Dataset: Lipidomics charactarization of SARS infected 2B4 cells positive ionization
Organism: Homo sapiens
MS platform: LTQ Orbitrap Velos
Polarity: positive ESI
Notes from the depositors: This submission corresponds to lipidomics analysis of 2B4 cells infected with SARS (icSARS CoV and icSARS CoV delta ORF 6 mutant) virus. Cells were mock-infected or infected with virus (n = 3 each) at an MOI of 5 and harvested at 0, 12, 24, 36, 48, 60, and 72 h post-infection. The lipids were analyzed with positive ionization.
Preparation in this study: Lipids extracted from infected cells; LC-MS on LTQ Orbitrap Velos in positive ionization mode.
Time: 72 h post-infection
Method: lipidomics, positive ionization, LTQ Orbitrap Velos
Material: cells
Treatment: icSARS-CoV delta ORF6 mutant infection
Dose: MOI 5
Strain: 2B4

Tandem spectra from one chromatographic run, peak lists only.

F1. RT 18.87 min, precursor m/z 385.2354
191.0844 20
241.0919 22
242.1138 16
311.1599 21
325.1889 10
329.1438 91
339.1871 17
357.2797 13
367.2088 100
368.3228 21

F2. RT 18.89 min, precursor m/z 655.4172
184.0725 100
185.0759 18
219.1729 18
259.1688 26
298.3089 29
333.2264 8
543.1868 8
580.8855 14
596.9181 34
637.9773 39

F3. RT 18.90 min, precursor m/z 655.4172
184.0069 6
259.0930 13
298.3265 5
543.2733 2
581.3439 12
599.2808 25
600.0985 2
625.5087 3
637.4529 100
638.4727 3

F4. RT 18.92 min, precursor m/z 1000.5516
265.1354 5
457.2791 9
475.2186 19
549.3239 100
569.2989 10
741.3648 59
759.3661 60
793.3171 18
833.4557 53
965.5193 29

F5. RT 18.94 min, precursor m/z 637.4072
184.0727 1
203.1060 2
219.1737 9
259.1685 77
260.1719 5
419.2410 1
581.3455 3
637.4082 100

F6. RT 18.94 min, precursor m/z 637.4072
188.0321 3
203.0581 9
219.1270 1
259.1191 100
260.1395 2
379.2115 2
419.1980 1
581.3324 17

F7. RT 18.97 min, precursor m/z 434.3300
124.9996 3
333.2390 50
334.2419 32
363.2493 8
364.2522 6
403.3166 3
404.3199 4
415.3172 3
416.3203 3
434.3314 100

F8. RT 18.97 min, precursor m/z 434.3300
333.2310 100
334.2180 45
345.1868 1
363.2366 63
364.2373 34
403.3255 11
404.3199 13
415.3077 15
416.3000 21
417.2465 2

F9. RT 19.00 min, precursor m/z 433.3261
320.8972 3
322.8992 2
333.2155 100
345.1874 3
363.2062 61
363.8203 3
377.1684 3
403.2885 27
415.2859 39
416.2074 3

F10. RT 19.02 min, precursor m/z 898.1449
339.9686 13
496.1152 2
523.2018 1
524.1192 100
542.0972 10
837.5952 2
881.0287 10
881.6517 1

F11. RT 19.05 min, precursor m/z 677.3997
184.0058 6
377.1689 4
399.1925 3
617.4189 87
618.0825 3
621.3975 3
647.4482 5
659.4869 10
660.4394 100
661.0507 4

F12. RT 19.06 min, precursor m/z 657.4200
298.3098 26
299.3136 33
303.2270 19
349.2657 28
581.8855 32
582.8801 19
597.9146 62
598.9129 51
638.9767 100
639.9749 55
